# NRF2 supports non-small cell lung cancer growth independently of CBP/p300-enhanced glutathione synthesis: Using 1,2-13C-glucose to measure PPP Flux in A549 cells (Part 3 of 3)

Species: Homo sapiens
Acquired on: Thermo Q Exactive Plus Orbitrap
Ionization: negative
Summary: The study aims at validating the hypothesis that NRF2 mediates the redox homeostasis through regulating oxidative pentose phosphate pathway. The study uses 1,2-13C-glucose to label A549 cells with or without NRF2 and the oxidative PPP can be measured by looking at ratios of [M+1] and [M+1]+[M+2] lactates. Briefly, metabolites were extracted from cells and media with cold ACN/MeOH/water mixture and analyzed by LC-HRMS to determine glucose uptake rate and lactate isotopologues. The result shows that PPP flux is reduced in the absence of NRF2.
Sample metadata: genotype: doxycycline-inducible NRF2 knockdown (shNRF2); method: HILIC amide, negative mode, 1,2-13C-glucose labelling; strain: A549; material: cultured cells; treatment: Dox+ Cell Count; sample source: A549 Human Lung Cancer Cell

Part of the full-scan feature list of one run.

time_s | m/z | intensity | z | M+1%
295 | 115.003 | 3.7e6 | - | -
295 | 259.023 | 3.1e6 | 1 | 8
295 | 360.025 | 1.7e6 | 1 | 13
295 | 184.037 | 3.8e5 | - | -
295 | 133.007 | 3.4e5 | - | -
295 | 262.057 | 8.4e5 | - | -
295 | 360.955 | 6.5e5 | - | -
295 | 310.088 | 4.8e5 | - | -
295 | 429.012 | 3.6e5 | - | -
296 | 91.030 | 7.4e5 | - | -
296 | 145.013 | 4.1e5 | - | -
296 | 133.008 | 3.7e5 | - | -
296 | 96.999 | 3.5e5 | - | -
296 | 428.029 | 3.4e5 | - | -
296 | 209.009 | 2.2e6 | 1 | 9
296 | 117.009 | 9.4e5 | - | -
296 | 203.067 | 9.0e5 | 1 | 18
296 | 297.004 | 8.8e5 | - | -
296 | 218.030 | 6.1e5 | - | -
296 | 121.028 | 5.2e5 | - | -
296 | 174.040 | 4.6e5 | - | -
296 | 233.030 | 4.2e5 | 1 | 25
296 | 179.019 | 4.2e5 | - | -
296 | 236.023 | 3.3e6 | 1 | 14
296 | 130.086 | 2.4e6 | - | -
296 | 165.019 | 1.1e6 | 1 | 11
296 | 193.035 | 6.4e5 | - | -
296 | 133.063 | 5.7e5 | - | -
296 | 103.030 | 3.9e5 | - | -
296 | 190.998 | 3.4e5 | - | -
296 | 141.022 | 3.3e5 | - | -
296 | 231.014 | 3.1e5 | - | -
297 | 337.083 | 1.5e6 | 1 | 17
297 | 197.057 | 1.4e6 | 1 | 8
297 | 91.030 | 7.6e5 | - | -
297 | 237.007 | 6.9e5 | - | -
297 | 266.020 | 4.6e5 | - | -
297 | 275.125 | 4.0e5 | - | -
297 | 250.046 | 4.0e5 | - | -
297 | 319.078 | 3.6e5 | - | -
297 | 274.130 | 3.2e5 | - | -
297 | 149.008 | 1.7e6 | - | -
297 | 195.050 | 9.6e5 | 1 | 13
297 | 252.004 | 8.8e5 | - | -
297 | 84.950 | 5.6e5 | - | -
297 | 273.987 | 4.5e5 | - | -
297 | 236.030 | 7.3e5 | - | -
297 | 162.040 | 3.1e5 | - | -
297 | 429.033 | 3.0e5 | - | -
297 | 125.899 | 2.8e5 | - | -
297 | 61.987 | 2.1e6 | - | -
297 | 123.901 | 8.1e5 | - | -
297 | 118.997 | 7.6e5 | - | -
297 | 114.935 | 7.2e5 | - | -
297 | 155.030 | 3.8e5 | - | -
298 | 112.050 | 3.3e6 | - | -
298 | 89.023 | 2.2e6 | - | -
298 | 116.927 | 1.7e6 | - | -
298 | 130.050 | 4.0e5 | - | -
298 | 155.001 | 2.8e6 | - | -
298 | 130.086 | 2.5e6 | - | -
298 | 88.987 | 1.8e6 | - | -
298 | 212.979 | 1.1e6 | - | -
298 | 101.023 | 8.1e5 | - | -
298 | 91.030 | 8.7e5 | 1 | 10
298 | 132.963 | 5.1e5 | 1 | 17
298 | 125.899 | 2.8e5 | - | -
298 | 127.000 | 4.9e6 | - | -
298 | 82.953 | 1.4e6 | - | -
298 | 133.008 | 5.7e5 | - | -
298 | 145.061 | 3.9e5 | - | -
298 | 247.046 | 3.8e5 | - | -
298 | 141.010 | 3.3e5 | - | -
299 | 146.045 | 3.9e6 | 1 | 6
299 | 304.079 | 3.7e6 | 1 | 15
299 | 112.051 | 2.9e6 | 1 | 8
299 | 262.057 | 1.4e6 | 1 | 16
299 | 190.035 | 1.2e6 | - | -
299 | 286.068 | 9.0e5 | 1 | 13
299 | 402.056 | 7.4e5 | 1 | 14
299 | 128.034 | 6.9e5 | - | -
299 | 73.028 | 6.5e5 | - | -
299 | 160.911 | 4.7e5 | - | -
299 | 205.035 | 3.0e5 | - | -
299 | 275.089 | 1.6e6 | 1 | 21
299 | 119.016 | 1.0e6 | - | -
299 | 334.126 | 5.0e5 | - | -
299 | 244.046 | 4.8e5 | 1 | 21
299 | 211.005 | 4.1e5 | - | -
299 | 141.070 | 3.1e5 | - | -
299 | 116.071 | 1.3e6 | - | -
299 | 211.037 | 1.2e6 | - | -
299 | 222.015 | 7.0e5 | - | -
299 | 147.029 | 6.3e5 | - | -
299 | 133.020 | 5.0e5 | - | -
299 | 259.971 | 3.7e5 | - | -
300 | 130.086 | 2.7e6 | - | -
300 | 132.029 | 1.9e6 | - | -
300 | 209.030 | 1.5e6 | 1 | 8
300 | 91.030 | 8.0e5 | - | -
300 | 237.988 | 7.5e5 | - | -
300 | 371.539 | 3.7e5 | 2 | 55
300 | 338.067 | 3.9e6 | 1 | 15
300 | 204.014 | 1.2e6 | 1 | 7
300 | 160.024 | 3.2e5 | - | -
300 | 570.129 | 3.1e5 | - | -
300 | 117.009 | 7.2e5 | - | -
300 | 402.995 | 5.2e5 | - | -
300 | 162.968 | 4.4e5 | - | -
300 | 428.044 | 2.9e5 | - | -
301 | 264.039 | 5.0e6 | - | -
301 | 88.987 | 4.9e6 | - | -
301 | 347.046 | 1.4e6 | - | -
301 | 210.991 | 1.0e6 | - | -
301 | 239.982 | 7.9e5 | - | -
301 | 553.075 | 6.6e5 | - | -
301 | 287.025 | 6.6e5 | - | -
301 | 158.938 | 5.7e5 | - | -
301 | 399.064 | 5.6e5 | 1 | 23
301 | 406.062 | 4.0e5 | - | -
301 | 167.996 | 3.7e5 | - | -
301 | 364.968 | 4.2e6 | 1 | 13
301 | 196.894 | 4.1e6 | - | -
301 | 530.089 | 1.3e6 | - | -
301 | 451.036 | 1.0e6 | 1 | 9
301 | 385.002 | 9.7e5 | - | -
301 | 261.030 | 9.7e5 | - | -
301 | 453.043 | 7.2e5 | - | -
301 | 355.038 | 6.1e5 | - | -
301 | 423.032 | 5.9e5 | - | -
301 | 421.025 | 5.9e5 | - | -
301 | 362.016 | 4.8e5 | - | -
301 | 527.079 | 3.6e5 | - | -
301 | 422.987 | 3.1e5 | - | -
301 | 112.050 | 3.0e6 | - | -
301 | 184.985 | 2.1e6 | - | -
301 | 186.992 | 1.6e6 | - | -
301 | 203.014 | 9.8e5 | - | -
301 | 198.955 | 9.7e5 | - | -
301 | 224.971 | 8.3e5 | - | -
301 | 154.965 | 6.8e5 | - | -
301 | 197.894 | 5.2e5 | - | -
301 | 152.985 | 4.6e5 | - | -
301 | 363.965 | 3.7e5 | - | -
301 | 95.980 | 3.3e5 | - | -
301 | 343.020 | 3.1e5 | - | -
302 | 74.024 | 6.1e5 | - | -
302 | 610.114 | 3.3e5 | 1 | 36
302 | 261.073 | 2.2e6 | 1 | 16
302 | 117.009 | 7.2e5 | - | -
302 | 186.964 | 3.2e5 | - | -
302 | 105.037 | 5.5e5 | - | -
303 | 194.905 | 1.2e6 | - | -
303 | 112.050 | 2.7e6 | - | -
303 | 61.987 | 2.3e6 | - | -
303 | 116.927 | 1.5e6 | - | -
303 | 155.001 | 3.1e6 | - | -
303 | 184.001 | 3.1e5 | - | -
303 | 135.970 | 2.9e5 | - | -
304 | 130.086 | 2.5e6 | - | -
304 | 113.034 | 9.3e5 | - | -
304 | 91.030 | 8.6e5 | - | -
304 | 154.061 | 1.6e6 | 1 | 7
304 | 134.036 | 4.7e5 | - | -
304 | 118.013 | 2.9e5 | - | -
304 | 171.910 | 2.8e5 | - | -
304 | 71.013 | 1.0e6 | - | -
304 | 165.040 | 6.1e5 | - | -
304 | 324.084 | 4.0e5 | - | -
304 | 90.046 | 3.7e5 | - | -
304 | 89.023 | 2.6e6 | 1 | 12
304 | 135.029 | 1.5e6 | - | -
304 | 194.029 | 9.0e5 | - | -
304 | 72.992 | 3.2e5 | - | -
305 | 111.008 | 1.7e6 | - | -
305 | 280.036 | 4.9e6 | - | -
305 | 196.976 | 3.1e6 | - | -
305 | 122.984 | 2.6e6 | - | -
305 | 436.058 | 5.5e5 | - | -
305 | 463.102 | 4.0e5 | - | -
305 | 189.003 | 3.4e5 | - | -
305 | 608.213 | 1.8e6 | 1 | 21
305 | 225.064 | 1.3e6 | - | -
305 | 289.116 | 1.1e6 | - | -
305 | 411.130 | 8.8e5 | - | -
305 | 525.660 | 6.8e5 | - | -
305 | 218.035 | 3.2e5 | - | -
305 | 60.520 | 3.0e5 | - | -
305 | 437.563 | 2.9e5 | - | -
305 | 251.060 | 2.2e6 | 2 | 31
305 | 159.527 | 1.3e6 | 2 | 15
305 | 80.016 | 7.5e5 | - | -
305 | 617.193 | 4.4e5 | - | -
305 | 594.196 | 2.8e5 | - | -
306 | 216.051 | 3.0e6 | 1 | 22
306 | 284.041 | 2.7e6 | 1 | 21
306 | 128.034 | 2.6e6 | 1 | 12
306 | 111.008 | 2.3e6 | - | -
306 | 434.127 | 9.3e5 | 2 | 30
306 | 146.045 | 7.6e5 | - | -
